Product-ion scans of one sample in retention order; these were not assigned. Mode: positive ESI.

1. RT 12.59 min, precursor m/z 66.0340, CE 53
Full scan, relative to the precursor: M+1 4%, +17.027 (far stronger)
above 70% of base peak: 66.0341
below 10%: 53.0027

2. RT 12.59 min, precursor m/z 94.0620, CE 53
above 70% of base peak: 52.0185; 92.0007; 92.0056; 94.0651
30-70%: 53.0264; 67.0419; 85.0744

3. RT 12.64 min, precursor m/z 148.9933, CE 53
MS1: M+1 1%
above 70% of base peak: 51.1372; 71.2466; 107.9674; 110.2114; 132.1157

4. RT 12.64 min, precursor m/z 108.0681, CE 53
above 70% of base peak: 63.9157; 92.0014
30-70%: 57.8965

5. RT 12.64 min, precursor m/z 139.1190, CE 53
above 70% of base peak: 77.0274; 92.1104
30-70%: 92.0465
10-30%: 74.0867
below 10%: 72.8829

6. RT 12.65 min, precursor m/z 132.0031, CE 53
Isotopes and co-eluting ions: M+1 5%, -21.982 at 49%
above 70% of base peak: 52.2524; 69.1084; 99.8910; 100.1391

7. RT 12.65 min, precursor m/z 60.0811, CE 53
above 70% of base peak: 60.0811
below 10%: 60.0447; 60.0560

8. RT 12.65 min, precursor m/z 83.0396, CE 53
above 70% of base peak: 51.3604; 56.0729; 78.9294; 80.7419

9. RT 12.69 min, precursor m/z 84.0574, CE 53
above 70% of base peak: 84.0557
30-70%: 50.4458; 55.2652

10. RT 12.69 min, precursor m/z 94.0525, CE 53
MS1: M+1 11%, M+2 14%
above 70% of base peak: 52.0186; 79.5523
30-70%: 53.8378; 60.4196; 65.7821

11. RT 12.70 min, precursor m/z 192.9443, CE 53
above 70% of base peak: 51.1123; 52.6548; 63.3319; 67.4011; 92.0021; 149.0449; 182.7487

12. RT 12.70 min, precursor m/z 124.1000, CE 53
above 70% of base peak: 77.0913
30-70%: 59.0679
10-30%: 50.0227; 116.8449

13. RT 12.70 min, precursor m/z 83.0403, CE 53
above 70% of base peak: 52.4836; 52.8370; 62.3033; 72.3000

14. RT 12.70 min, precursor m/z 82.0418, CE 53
above 70% of base peak: 55.0375
30-70%: 53.9979
10-30%: 55.0309

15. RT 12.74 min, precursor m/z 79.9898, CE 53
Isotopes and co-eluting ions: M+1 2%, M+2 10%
above 70% of base peak: 54.6910; 61.1623; 62.6108; 66.6489; 69.7896

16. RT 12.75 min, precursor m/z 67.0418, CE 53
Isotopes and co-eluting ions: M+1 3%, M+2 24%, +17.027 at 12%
above 70% of base peak: 50.1863; 55.9591; 64.0486

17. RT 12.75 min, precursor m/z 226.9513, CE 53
above 70% of base peak: 90.9768
30-70%: 56.5042; 78.4386; 92.0021; 137.1473

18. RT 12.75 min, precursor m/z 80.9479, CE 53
above 70% of base peak: 54.0342
30-70%: 53.9979

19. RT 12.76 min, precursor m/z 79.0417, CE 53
above 70% of base peak: 52.0186
below 10%: 63.9978; 79.0417

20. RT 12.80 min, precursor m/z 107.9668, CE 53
above 70% of base peak: 65.2069; 67.8127; 68.7014; 86.0379; 90.8469; 92.0008

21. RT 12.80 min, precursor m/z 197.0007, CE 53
above 70% of base peak: 72.9373; 150.9684
30-70%: 51.0032; 64.0911

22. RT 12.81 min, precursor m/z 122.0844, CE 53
above 70% of base peak: 75.0757
30-70%: 92.0011
10-30%: 50.0141; 52.0039

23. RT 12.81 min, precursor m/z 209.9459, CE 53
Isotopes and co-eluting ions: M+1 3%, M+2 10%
above 70% of base peak: 63.3533; 66.7031; 70.4272; 101.6262; 108.2131; 157.5613; 176.0595; 186.2663

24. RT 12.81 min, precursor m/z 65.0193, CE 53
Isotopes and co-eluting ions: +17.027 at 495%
above 70% of base peak: 50.3762; 50.9515; 51.1359; 51.1515; 51.4071; 52.0623; 53.0227; 53.0843; 54.6652; 55.1668; 55.4901; 58.3106; 59.5827; 60.4030; 60.6687; 60.6761; 61.2403; 61.5955

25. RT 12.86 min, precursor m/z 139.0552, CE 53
above 70% of base peak: 77.0275; 92.1104
30-70%: 92.0464
10-30%: 74.9124; 79.9422; 92.0006; 123.0928

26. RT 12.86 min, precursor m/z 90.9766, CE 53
above 70% of base peak: 50.0155; 51.4662; 57.2047; 58.3804; 75.2108

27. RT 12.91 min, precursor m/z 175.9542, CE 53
above 70% of base peak: 78.2568; 78.6501; 80.7464; 92.4957; 105.1638; 131.5372; 141.4502

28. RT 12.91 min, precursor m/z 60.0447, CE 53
above 70% of base peak: 60.0811
10-30%: 60.0448
below 10%: 60.0559

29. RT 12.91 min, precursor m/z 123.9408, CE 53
above 70% of base peak: 77.0913
30-70%: 59.0680
10-30%: 64.0847

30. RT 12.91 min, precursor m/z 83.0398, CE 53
above 70% of base peak: 56.6843; 66.0674; 67.0085; 69.1594; 73.7890; 73.8656

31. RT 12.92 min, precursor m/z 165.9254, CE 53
above 70% of base peak: 92.0016; 92.0069
30-70%: 56.5358; 71.2051; 74.3805; 75.4994; 87.4916; 108.4727; 121.9736

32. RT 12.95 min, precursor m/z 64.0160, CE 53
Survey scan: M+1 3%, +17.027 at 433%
above 70% of base peak: 64.0183
30-70%: 54.2811
10-30%: 51.2028

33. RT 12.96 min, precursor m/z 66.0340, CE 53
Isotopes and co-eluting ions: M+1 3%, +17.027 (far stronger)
above 70% of base peak: 66.0341
below 10%: 53.0675; 62.3294

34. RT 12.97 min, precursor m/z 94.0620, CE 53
above 70% of base peak: 52.0186; 92.0004; 94.0652
30-70%: 53.0265

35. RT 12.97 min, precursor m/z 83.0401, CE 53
above 70% of base peak: 70.0346; 75.6501

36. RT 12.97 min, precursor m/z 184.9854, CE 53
above 70% of base peak: 92.0020; 105.1637; 122.2884; 137.1003
30-70%: 51.1823; 74.8545; 77.2273; 182.2240

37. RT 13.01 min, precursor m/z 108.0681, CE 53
above 70% of base peak: 50.0640; 66.0343; 69.0855; 76.8724

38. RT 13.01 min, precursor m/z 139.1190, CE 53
above 70% of base peak: 77.0275; 92.0466
30-70%: 92.1103
10-30%: 92.1053; 101.1247

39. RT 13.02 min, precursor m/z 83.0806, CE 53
above 70% of base peak: 51.4539; 60.1359; 72.4143; 72.7153; 73.3032; 77.9312; 79.9598

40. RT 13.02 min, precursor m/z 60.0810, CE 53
above 70% of base peak: 60.0811
below 10%: 60.0447; 60.0558

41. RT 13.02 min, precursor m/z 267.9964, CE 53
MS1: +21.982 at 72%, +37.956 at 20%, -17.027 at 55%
above 70% of base peak: 90.9767; 183.0186; 205.0009
30-70%: 54.0558; 55.9044; 92.0004; 127.9422; 138.8761; 217.2143

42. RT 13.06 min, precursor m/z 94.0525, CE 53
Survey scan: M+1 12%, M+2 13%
above 70% of base peak: 52.0186; 94.0526
30-70%: 52.9842; 56.0134; 62.0522

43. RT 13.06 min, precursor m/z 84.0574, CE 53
above 70% of base peak: 62.7276; 75.1663

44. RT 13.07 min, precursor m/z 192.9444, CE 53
above 70% of base peak: 79.0546; 87.1018; 116.9410; 167.0719; 183.2007

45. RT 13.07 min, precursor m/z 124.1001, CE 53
above 70% of base peak: 77.0912
10-30%: 59.0676; 83.0607; 92.0020; 119.9488

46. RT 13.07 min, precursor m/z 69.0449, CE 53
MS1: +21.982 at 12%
above 70% of base peak: 69.0449
below 10%: 50.6341

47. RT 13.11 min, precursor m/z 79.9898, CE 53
above 70% of base peak: 52.2873; 52.9207; 61.9707; 65.2644; 70.1193

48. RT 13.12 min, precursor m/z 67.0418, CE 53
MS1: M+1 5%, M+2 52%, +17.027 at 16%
above 70% of base peak: 53.5349; 57.9027; 65.2164

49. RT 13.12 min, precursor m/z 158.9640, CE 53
above 70% of base peak: 59.5597; 77.5535; 90.1507; 99.0584; 114.0662
30-70%: 53.7693

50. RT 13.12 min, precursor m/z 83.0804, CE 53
above 70% of base peak: 68.0062; 80.9491

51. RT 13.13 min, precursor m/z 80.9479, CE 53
above 70% of base peak: 54.0343
30-70%: 53.9979

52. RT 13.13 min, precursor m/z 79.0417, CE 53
above 70% of base peak: 52.0186
10-30%: 79.0416
below 10%: 58.3519; 67.0345; 71.2729

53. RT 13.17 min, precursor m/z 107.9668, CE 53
above 70% of base peak: 51.0670; 51.4425; 60.3585; 71.9706

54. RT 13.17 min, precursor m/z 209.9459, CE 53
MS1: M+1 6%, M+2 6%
above 70% of base peak: 92.0022; 124.9814
30-70%: 69.0000; 69.9213

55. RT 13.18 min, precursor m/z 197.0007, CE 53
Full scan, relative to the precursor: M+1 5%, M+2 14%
above 70% of base peak: 64.9927; 92.0030; 146.1255; 193.0729

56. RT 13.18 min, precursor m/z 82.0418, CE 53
above 70% of base peak: 55.0375
30-70%: 51.7575; 53.6484; 55.0012; 58.3272; 65.2788; 67.2788; 74.2681; 78.7017

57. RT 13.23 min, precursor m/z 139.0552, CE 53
above 70% of base peak: 77.0276; 92.1101
30-70%: 92.0465
10-30%: 74.0867; 85.8771; 92.0041; 121.0394

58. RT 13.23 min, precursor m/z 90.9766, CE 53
above 70% of base peak: 50.0155; 61.0436; 73.0841

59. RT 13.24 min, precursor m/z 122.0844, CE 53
above 70% of base peak: 75.0756
30-70%: 80.9479
10-30%: 62.0368; 79.1105; 102.9002; 113.0014; 122.0842

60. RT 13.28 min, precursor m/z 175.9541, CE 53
above 70% of base peak: 129.1050
30-70%: 82.6142; 92.0038; 100.2879; 151.5759

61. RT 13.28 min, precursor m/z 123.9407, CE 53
above 70% of base peak: 77.0913
30-70%: 59.0680
10-30%: 62.9539; 83.0601; 92.0023

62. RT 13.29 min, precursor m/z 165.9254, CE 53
above 70% of base peak: 55.9015; 59.4412; 60.2204; 63.7704; 66.2757; 69.2748; 69.3232; 71.4850; 86.6737; 152.1352

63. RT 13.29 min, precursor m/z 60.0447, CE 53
above 70% of base peak: 60.0811
below 10%: 60.0448; 60.0559

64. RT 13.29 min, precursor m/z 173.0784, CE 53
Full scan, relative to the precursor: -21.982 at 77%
above 70% of base peak: 90.9768; 92.0033; 173.0789
30-70%: 58.6822; 67.7864; 109.5007; 127.2832; 146.5237

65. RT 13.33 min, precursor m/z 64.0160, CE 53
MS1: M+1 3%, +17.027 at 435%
above 70% of base peak: 60.7584; 64.0184
30-70%: 50.7574; 51.2921; 55.4641

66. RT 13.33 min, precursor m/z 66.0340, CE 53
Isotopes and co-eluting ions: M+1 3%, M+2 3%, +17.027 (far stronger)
above 70% of base peak: 66.0340
below 10%: 50.7888; 53.0026; 54.5335; 63.0954; 63.3782

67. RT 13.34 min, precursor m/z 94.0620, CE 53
above 70% of base peak: 52.0186
30-70%: 86.8874; 88.9365; 94.0653

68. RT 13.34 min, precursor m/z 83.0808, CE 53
above 70% of base peak: 57.2196

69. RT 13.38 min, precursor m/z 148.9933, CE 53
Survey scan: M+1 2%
above 70% of base peak: 107.9670
30-70%: 51.5136; 51.7465; 63.4737; 73.5024; 106.4346; 124.9732; 140.3396; 146.9862

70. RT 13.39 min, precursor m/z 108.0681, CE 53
above 70% of base peak: 59.0439; 84.5024; 91.1385
30-70%: 57.0587

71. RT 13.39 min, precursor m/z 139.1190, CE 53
above 70% of base peak: 77.0274; 92.0464; 92.1103
30-70%: 92.0012
10-30%: 50.9994; 70.0140

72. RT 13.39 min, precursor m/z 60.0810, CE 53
above 70% of base peak: 60.0811
below 10%: 60.0446; 60.0560

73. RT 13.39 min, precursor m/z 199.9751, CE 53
above 70% of base peak: 90.9771
30-70%: 62.2636; 92.0023; 94.7119; 188.4416; 192.1773
10-30%: 76.7436

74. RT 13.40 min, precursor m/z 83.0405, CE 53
above 70% of base peak: 63.0825; 74.9118

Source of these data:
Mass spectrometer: Thermo Q Exactive Orbitrap
Run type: blank
Dataset: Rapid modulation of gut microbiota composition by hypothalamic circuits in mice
